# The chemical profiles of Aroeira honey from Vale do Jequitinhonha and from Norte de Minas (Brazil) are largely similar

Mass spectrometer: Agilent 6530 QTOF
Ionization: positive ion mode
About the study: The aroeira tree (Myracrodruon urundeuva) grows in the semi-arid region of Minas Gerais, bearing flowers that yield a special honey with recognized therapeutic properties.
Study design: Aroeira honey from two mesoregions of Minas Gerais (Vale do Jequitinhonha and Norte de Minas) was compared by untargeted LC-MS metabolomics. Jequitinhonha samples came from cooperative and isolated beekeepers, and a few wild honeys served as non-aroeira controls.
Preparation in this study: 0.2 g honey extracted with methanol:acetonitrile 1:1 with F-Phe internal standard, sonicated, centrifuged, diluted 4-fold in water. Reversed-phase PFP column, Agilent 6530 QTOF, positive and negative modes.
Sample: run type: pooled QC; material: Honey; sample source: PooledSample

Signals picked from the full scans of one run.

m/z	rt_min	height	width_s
262.109	10.07	1.3e3	10
289.163	10.07	1.1e3	10
371.126	10.07	1.1e3	6
122.064	10.07	1.3e3	3
215.127	10.07	1.2e3	8
179.070	10.08	3.7e3	4
329.172	10.08	2.3e3	29
308.140	10.08	1.4e3	2
147.044	10.08	1.4e3	5
124.991	10.08	1.2e3	22
363.199	10.09	2.8e3	5
127.038	10.09	2.5e3	8
155.034	10.09	1.9e3	5
211.093	10.09	1.6e3	4
123.116	10.09	1.6e3	6
249.112	10.09	1.3e3	3
201.123	10.09	1.2e3	20
151.074	10.09	1.2e3	8
387.155	10.09	1.2e3	5
369.145	10.09	1.1e3	7
209.114	10.10	5.1e3	5
367.129	10.10	3.7e3	5
151.111	10.10	1.8e3	5
109.064	10.11	1.5e3	9
259.152	10.11	1.5e3	3
160.078	10.11	1.5e3	4
245.081	10.11	1.3e3	9
388.133	10.11	1.2e3	18
118.066	10.11	1.1e3	5
255.109	10.12	3.3e3	5
133.064	10.12	2.6e3	5
429.029	10.12	1.5e3	3
321.121	10.12	1.4e3	6
111.090	10.12	1.3e3	18
383.098	10.13	4.8e3	4
132.044	10.13	3.8e3	10
150.091	10.13	3.4e3	4
333.186	10.13	2.3e3	12
231.080	10.13	2.3e3	5
176.071	10.13	1.8e3	5
377.084	10.13	1.4e3	5
150.128	10.13	1.4e3	9
189.046	10.13	1.3e3	3
135.080	10.13	1.1e3	11
170.998	10.13	1.1e3	6
360.166	10.13	1.1e3	6
148.076	10.13	3.4e3	5
150.090	10.13	3.3e3	4
139.111	10.13	3.2e3	4
136.075	10.13	3.1e3	5
146.060	10.13	3.0e3	10
423.087	10.13	2.9e3	3
362.197	10.13	2.9e3	5
231.076	10.13	2.4e3	5
254.116	10.13	2.0e3	5
149.060	10.13	1.5e3	3
413.064	10.13	1.4e3	3
157.074	10.13	1.2e3	3
418.243	10.14	3.6e3	3
300.124	10.14	3.5e3	4
225.147	10.14	2.7e3	3
107.048	10.14	1.6e3	13
162.111	10.14	1.1e3	5
266.117	10.14	1.1e3	3
311.113	10.15	5.0e3	8
425.160	10.15	4.1e3	4
367.077	10.15	3.4e3	7
103.054	10.15	1.9e3	5
213.077	10.15	1.5e3	5
312.122	10.15	1.1e3	7
185.073	10.15	1.1e3	4
238.046	10.15	1.1e3	3
476.307	10.16	2.4e3	4
459.281	10.16	1.9e3	4
335.102	10.16	1.7e3	3
232.028	10.16	1.7e3	4
377.179	10.16	1.1e3	4
314.129	10.17	2.9e3	4
547.199	10.17	2.1e3	5
352.148	10.17	1.9e3	6
267.115	10.17	1.4e3	12
265.027	10.17	1.3e3	4
324.110	10.17	1.1e3	6
188.038	10.17	1.0e3	5
162.092	10.18	3.7e3	6
137.060	10.18	1.9e3	9
112.075	10.18	1.6e3	4
167.061	10.18	1.6e3	4
317.151	10.18	1.4e3	2
195.055	10.18	1.2e3	7
211.088	10.18	1.1e3	9
171.092	10.18	1.1e3	5
200.106	10.18	1.9e3	6
343.136	10.18	1.8e3	6
372.168	10.18	1.4e3	10
211.029	10.19	2.2e3	4
229.099	10.19	1.3e3	3
251.124	10.19	1.1e3	4
455.181	10.20	4.4e3	5
227.110	10.20	3.0e3	7
134.060	10.20	2.0e3	5
317.120	10.20	1.9e3	12
333.151	10.20	1.9e3	3
109.066	10.20	1.6e3	16
303.141	10.20	1.4e3	6
273.183	10.20	1.4e3	13
205.016	10.20	1.3e3	5
149.093	10.20	1.2e3	4
349.182	10.20	1.2e3	11
233.078	10.21	4.0e3	5
147.080	10.21	3.9e3	6
381.145	10.21	2.8e3	28
348.106	10.21	2.6e3	31
310.164	10.21	2.1e3	4
297.239	10.21	2.0e3	7
279.158	10.21	1.5e3	10
295.050	10.21	1.4e3	5
414.168	10.21	1.3e3	4
387.140	10.21	1.1e3	3
353.150	10.22	2.4e3	7
129.069	10.22	2.3e3	4
255.059	10.22	2.1e3	5
213.073	10.22	1.6e3	4
122.968	10.22	1.1e3	21
521.281	10.22	1.1e3	3
131.085	10.22	1.1e3	6
209.152	10.23	1.8e3	6
306.207	10.23	1.4e3	4
433.138	10.23	1.1e3	5
311.140	10.23	1.1e3	5
110.067	10.23	1.1e3	14
274.106	10.23	2.0e3	5
249.145	10.23	1.8e3	4
315.154	10.23	1.5e3	3
495.242	10.23	1.4e3	5
549.217	10.23	1.2e3	6
234.078	10.23	1.1e3	5
129.102	10.24	1.7e3	13
241.101	10.24	1.5e3	5
259.153	10.24	1.1e3	6
394.166	10.25	1.4e3	4
181.085	10.25	1.3e3	7
393.298	10.26	2.3e3	34
262.107	10.26	1.2e3	8
420.155	10.27	3.9e3	5
153.130	10.27	1.4e3	7
273.099	10.27	1.3e3	3
251.119	10.28	2.3e3	3
297.096	10.28	1.9e3	8
335.099	10.28	1.8e3	9
333.181	10.28	1.7e3	4
323.137	10.28	1.2e3	7
170.995	10.28	1.1e3	17
136.112	10.29	1.2e3	29
509.225	10.29	1.1e3	4
135.044	10.29	4.9e3	8
197.070	10.29	1.6e3	17
308.110	10.29	1.5e3	6
133.064	10.29	1.4e3	5
165.092	10.29	1.1e3	4
150.128	10.29	1.1e3	7
351.137	10.30	3.3e3	5
159.067	10.30	3.3e3	4
309.101	10.30	3.1e3	5
135.117	10.30	3.0e3	5
121.100	10.30	2.9e3	6
351.098	10.30	2.8e3	23
123.098	10.30	2.7e3	52
147.116	10.30	2.7e3	5
179.142	10.30	1.8e3	3
160.073	10.30	1.4e3	4
306.112	10.30	1.3e3	4
152.984	10.30	1.3e3	4
225.111	10.30	1.2e3	6
475.212	10.30	1.1e3	4
441.298	10.30	1.1e3	16
189.127	10.31	5.1e3	5
165.126	10.31	3.6e3	5
161.132	10.31	2.9e3	5
105.069	10.31	2.6e3	6
131.084	10.31	1.7e3	4
109.028	10.31	1.5e3	5
125.096	10.31	1.2e3	12
119.085	10.32	4.7e3	5
439.186	10.32	3.3e3	5
107.084	10.32	3.1e3	10
338.094	10.32	2.4e3	7
416.249	10.32	1.6e3	4
135.080	10.32	1.4e3	6
303.146	10.32	1.1e3	6
149.061	10.33	1.6e3	7
261.120	10.33	1.4e3	5
186.148	10.33	1.4e3	24
167.105	10.33	1.4e3	8
300.216	10.33	1.3e3	4
185.106	10.33	1.3e3	5
365.101	10.34	3.0e3	18
337.125	10.34	2.6e3	3
270.113	10.34	2.3e3	4
356.175	10.34	2.0e3	6
161.060	10.34	1.5e3	18
369.147	10.34	1.1e3	10
288.121	10.34	4.1e3	5
350.128	10.34	2.9e3	19
258.112	10.34	1.5e3	3
378.144	10.34	1.1e3	4
289.126	10.35	1.7e3	7
425.158	10.35	1.4e3	7
139.111	10.35	1.3e3	9
271.115	10.35	1.3e3	3
127.072	10.35	1.1e3	9
109.031	10.36	1.2e3	3
242.116	10.36	1.1e3	9
367.128	10.37	3.3e3	5
279.157	10.37	1.4e3	8
265.023	10.37	1.3e3	17
137.058	10.38	2.3e3	4
269.130	10.38	1.5e3	7
241.103	10.39	2.6e3	5
111.044	10.39	2.4e3	4
343.171	10.39	1.5e3	4
315.136	10.40	3.6e3	2
146.060	10.40	2.7e3	6
347.121	10.40	2.3e3	14
137.096	10.40	1.9e3	10
116.933	10.40	1.6e3	4
371.164	10.40	1.4e3	4
163.115	10.40	1.3e3	5
137.963	10.40	1.3e3	28
353.123	10.41	1.8e3	3
455.181	10.41	1.4e3	6
161.132	10.41	1.4e3	5
165.127	10.42	2.3e3	5
353.117	10.42	2.0e3	6
460.158	10.42	1.8e3	5
273.126	10.42	1.3e3	3
166.089	10.42	1.2e3	10
207.098	10.43	2.6e3	4
402.170	10.43	1.1e3	9
266.117	10.44	2.0e3	4
217.107	10.44	1.3e3	7
449.794	10.44	1.3e3	3
317.117	10.44	1.2e3	7
185.074	10.45	1.2e3	8
321.095	10.45	1.1e3	6
165.090	10.45	1.1e3	12
284.221	10.45	5.1e3	6
333.150	10.45	2.2e3	4
352.154	10.45	1.6e3	6
425.168	10.45	1.2e3	7
134.892	10.45	1.1e3	16
351.170	10.46	4.1e3	6
241.944	10.46	2.4e3	250
309.099	10.46	2.3e3	3
520.330	10.46	1.8e3	5
287.109	10.46	1.8e3	14
503.307	10.46	1.4e3	4
373.151	10.46	1.4e3	8
229.015	10.47	2.4e3	5
520.334	10.47	1.8e3	4
249.109	10.47	1.6e3	6
235.027	10.47	1.4e3	8
139.075	10.47	1.2e3	13
110.008	10.48	3.2e3	131
343.171	10.48	2.3e3	4
371.156	10.48	2.3e3	6
138.090	10.48	1.9e3	10
219.061	10.48	1.8e3	7
125.059	10.48	1.3e3	6
179.052	10.48	1.1e3	5
123.115	10.49	5.0e3	5
195.032	10.49	3.1e3	7
263.126	10.49	2.7e3	4
197.073	10.49	2.2e3	5
200.060	10.49	2.1e3	13
293.101	10.49	2.1e3	4
124.990	10.49	1.8e3	8
147.116	10.49	1.8e3	8
312.168	10.49	1.7e3	6
265.022	10.49	1.4e3	3
388.131	10.49	1.4e3	23
313.171	10.49	1.2e3	8
189.127	10.50	3.7e3	7
393.107	10.50	2.2e3	5
197.070	10.50	1.8e3	6
167.034	10.50	1.4e3	23
211.005	10.50	1.4e3	9
221.117	10.50	1.4e3	7
225.147	10.50	1.4e3	6
167.060	10.50	2.0e3	4
539.264	10.51	1.4e3	4
120.953	10.51	1.1e3	4
209.153	10.53	3.2e3	4
374.196	10.53	1.8e3	5
114.091	10.54	1.7e3	17
251.060	10.54	1.2e3	4
125.096	10.55	1.7e3	6
151.111	10.55	1.5e3	23
131.085	10.55	1.5e3	4
441.803	10.55	1.4e3	20
377.214	10.55	1.2e3	15
355.128	10.56	3.0e3	4
303.176	10.56	2.1e3	14
197.049	10.57	2.9e3	8
199.063	10.57	2.7e3	5
487.215	10.57	1.6e3	6
376.130	10.57	1.1e3	5
311.103	10.58	3.9e3	4
116.930	10.58	1.5e3	5
178.086	10.58	1.3e3	4
109.071	10.58	1.2e3	6
289.158	10.58	1.1e3	4
118.917	10.59	2.5e3	68
303.180	10.59	1.6e3	5
194.080	10.59	1.5e3	6
155.069	10.60	4.6e3	5
111.044	10.60	3.1e3	4
240.943	10.60	2.1e3	6
244.942	10.60	1.9e3	53
281.093	10.60	1.8e3	5
427.151	10.60	1.4e3	6
477.202	10.61	4.5e3	6
265.024	10.61	1.4e3	18
201.125	10.61	1.2e3	3
263.126	10.61	1.7e3	4
369.146	10.61	1.3e3	6
150.127	10.61	1.2e3	10
293.131	10.62	1.1e3	5
103.053	10.62	1.1e3	5
339.134	10.63	3.6e3	5
133.100	10.63	1.7e3	11
269.132	10.63	1.1e3	6
241.101	10.63	1.1e3	7
515.148	10.63	1.1e3	15
143.062	10.63	1.1e3	5
251.125	10.64	4.9e3	4
254.081	10.64	2.7e3	5
189.050	10.64	2.0e3	3
111.088	10.64	1.2e3	3
109.065	10.65	5.1e3	5
355.103	10.65	3.7e3	3
235.046	10.65	2.9e3	2
186.044	10.65	2.6e3	2
167.068	10.65	2.1e3	5
177.021	10.65	1.8e3	4
363.118	10.65	1.7e3	5
256.966	10.65	1.5e3	4
407.056	10.65	1.2e3	3
266.995	10.65	1.1e3	3
357.101	10.65	1.1e3	2
329.171	10.66	3.1e3	25
240.992	10.66	1.4e3	4
280.097	10.66	1.3e3	5
124.038	10.66	1.1e3	6
109.028	10.67	3.2e3	5
123.097	10.67	2.8e3	31
495.181	10.67	1.6e3	6
460.275	10.67	1.5e3	4
150.090	10.67	1.5e3	6
353.301	10.67	1.2e3	38
303.142	10.67	1.2e3	4
340.166	10.67	1.2e3	3
280.093	10.67	1.1e3	5
335.101	10.67	2.7e3	20
315.155	10.67	2.6e3	5
371.127	10.67	2.0e3	3
279.158	10.67	1.7e3	29
347.084	10.68	4.0e3	48
345.153	10.68	2.8e3	8
297.237	10.68	2.5e3	8
232.134	10.68	2.3e3	4
517.226	10.68	2.1e3	6
169.121	10.68	2.0e3	5
327.142	10.68	1.9e3	5
401.111	10.68	1.7e3	4
373.182	10.68	1.2e3	4
151.109	10.69	1.2e3	6
317.117	10.70	1.5e3	6
441.297	10.70	1.4e3	10
163.037	10.70	1.3e3	9
210.125	10.71	1.6e3	12
255.086	10.71	1.2e3	7
383.126	10.72	2.7e3	4
379.100	10.72	2.0e3	5
401.157	10.72	1.4e3	9
456.181	10.72	1.2e3	7
213.046	10.72	1.2e3	4
297.125	10.72	1.1e3	4
223.005	10.72	5.1e3	5
135.079	10.72	2.7e3	5
393.297	10.72	2.6e3	29
263.088	10.72	2.5e3	5
547.197	10.72	1.5e3	25
108.054	10.72	1.5e3	4
266.058	10.72	1.3e3	3
393.192	10.72	1.2e3	3
251.000	10.72	1.2e3	3
219.060	10.73	4.3e3	4
151.075	10.73	4.2e3	5
281.033	10.73	3.9e3	5
